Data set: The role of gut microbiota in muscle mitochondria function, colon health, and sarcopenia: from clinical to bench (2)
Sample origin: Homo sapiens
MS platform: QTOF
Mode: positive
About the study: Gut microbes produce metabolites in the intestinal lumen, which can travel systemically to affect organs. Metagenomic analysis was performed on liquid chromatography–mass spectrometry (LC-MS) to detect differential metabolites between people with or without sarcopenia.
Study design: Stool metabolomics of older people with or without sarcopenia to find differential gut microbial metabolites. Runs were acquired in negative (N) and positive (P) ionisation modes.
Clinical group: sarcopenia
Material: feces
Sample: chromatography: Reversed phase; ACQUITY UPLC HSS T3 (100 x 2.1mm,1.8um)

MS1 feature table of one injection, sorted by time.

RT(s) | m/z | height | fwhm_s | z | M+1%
73 | 198.076 | 5.0e2 | 6 | - | -
73 | 211.076 | 5.0e2 | 2 | - | -
73 | 292.101 | 9.9e2 | 5 | - | -
73 | 261.180 | 9.7e2 | 4 | - | -
73 | 210.149 | 5.4e2 | 5 | - | -
73 | 259.129 | 4.0e2 | 3 | - | -
73 | 311.059 | 3.3e2 | 2 | - | -
74 | 198.160 | 4.3e2 | 4 | - | -
74 | 233.113 | 7.0e2 | 5 | - | -
74 | 184.133 | 5.7e2 | 6 | - | -
74 | 221.027 | 5.2e2 | 3 | - | -
74 | 195.113 | 4.2e2 | 5 | - | -
75 | 239.022 | 1.2e3 | 6 | - | -
75 | 235.991 | 1.0e3 | 4 | - | -
75 | 307.162 | 7.0e2 | 3 | - | -
75 | 187.154 | 5.4e2 | 2 | - | -
75 | 186.055 | 4.9e2 | 4 | - | -
75 | 188.054 | 4.6e2 | 2 | - | -
75 | 275.159 | 4.2e2 | 2 | - | -
75 | 167.024 | 4.2e2 | 2 | - | -
75 | 283.057 | 3.9e2 | 2 | - | -
75 | 95.061 | 2.6e2 | 3 | - | -
75 | 149.046 | 8.3e2 | 5 | - | -
75 | 346.196 | 8.2e2 | 3 | - | -
75 | 113.994 | 4.6e2 | 4 | - | -
75 | 219.048 | 4.1e2 | 2 | - | -
75 | 283.188 | 3.7e2 | 2 | - | -
76 | 178.090 | 6.5e2 | 3 | - | -
76 | 124.051 | 5.6e2 | 4 | - | -
76 | 170.092 | 5.3e2 | 3 | - | -
76 | 288.144 | 4.5e2 | 4 | - | -
76 | 156.979 | 6.9e2 | 6 | - | -
76 | 431.237 | 6.5e2 | 5 | - | -
76 | 318.165 | 4.7e2 | 3 | - | -
76 | 208.097 | 4.3e2 | 6 | - | -
76 | 140.035 | 3.5e2 | 2 | - | -
76 | 204.141 | 3.3e2 | 4 | - | -
76 | 326.159 | 3.0e2 | 4 | - | -
77 | 185.997 | 1.2e3 | 4 | - | -
77 | 324.144 | 8.1e2 | 10 | - | -
77 | 196.097 | 6.6e2 | 10 | - | -
77 | 382.149 | 6.5e2 | 4 | - | -
77 | 251.074 | 5.5e2 | 3 | - | -
77 | 213.077 | 5.5e2 | 10 | - | -
77 | 180.102 | 4.4e2 | 5 | - | -
77 | 494.234 | 3.5e2 | 2 | - | -
77 | 257.977 | 3.3e2 | 4 | - | -
77 | 246.143 | 3.0e2 | 7 | - | -
77 | 173.066 | 1.2e3 | 3 | - | -
77 | 267.057 | 6.9e2 | 3 | - | -
77 | 192.018 | 6.4e2 | 4 | - | -
77 | 427.229 | 5.3e2 | 2 | - | -
77 | 226.109 | 5.2e2 | 6 | - | -
77 | 204.008 | 5.0e2 | 3 | - | -
77 | 82.015 | 4.5e2 | 4 | - | -
77 | 51.477 | 3.7e2 | 4 | - | -
77 | 114.102 | 3.3e2 | 5 | - | -
77 | 155.081 | 2.8e2 | 8 | - | -
78 | 108.045 | 1.1e3 | 4 | - | -
78 | 138.092 | 6.8e2 | 7 | - | -
78 | 406.172 | 5.9e2 | 2 | - | -
78 | 113.034 | 5.5e2 | 3 | - | -
78 | 347.156 | 4.4e2 | 4 | - | -
78 | 110.035 | 4.2e2 | 3 | - | -
78 | 367.055 | 3.6e2 | 2 | - | -
78 | 239.102 | 5.7e2 | 8 | - | -
78 | 255.170 | 5.3e2 | 6 | - | -
78 | 302.207 | 3.8e2 | 3 | - | -
78 | 81.045 | 3.3e2 | 11 | - | -
78 | 107.049 | 2.5e2 | 3 | - | -
79 | 74.060 | 1.0e3 | 3 | - | -
79 | 231.083 | 6.6e2 | 5 | - | -
79 | 98.962 | 5.1e2 | 14 | - | -
79 | 361.171 | 3.0e2 | 2 | - | -
79 | 77.039 | 3.0e2 | 3 | - | -
79 | 255.964 | 2.7e2 | 4 | - | -
79 | 156.113 | 7.3e2 | 5 | - | -
79 | 225.122 | 4.6e2 | 9 | - | -
79 | 306.081 | 4.4e2 | 3 | - | -
79 | 166.135 | 4.3e2 | 10 | - | -
79 | 194.080 | 4.0e2 | 3 | - | -
79 | 158.938 | 3.7e2 | 10 | - | -
79 | 371.218 | 2.6e2 | 3 | - | -
80 | 316.084 | 8.2e2 | 4 | - | -
80 | 125.071 | 3.1e2 | 5 | - | -
81 | 198.088 | 8.4e2 | 6 | - | -
81 | 256.127 | 3.1e2 | 5 | - | -
81 | 115.954 | 2.7e2 | 6 | - | -
82 | 98.060 | 8.1e2 | 5 | - | -
82 | 240.134 | 4.7e2 | 4 | - | -
82 | 124.076 | 3.8e2 | 3 | - | -
82 | 179.117 | 3.3e2 | 8 | - | -
82 | 154.097 | 3.2e2 | 9 | - | -
82 | 212.100 | 6.8e2 | 8 | - | -
83 | 252.084 | 7.8e2 | 6 | - | -
83 | 258.992 | 4.6e2 | 17 | - | -
83 | 61.526 | 2.8e2 | 3 | - | -
83 | 334.978 | 3.1e2 | 19 | - | -
83 | 234.098 | 2.9e2 | 3 | - | -
84 | 94.041 | 4.8e2 | 119 | - | -
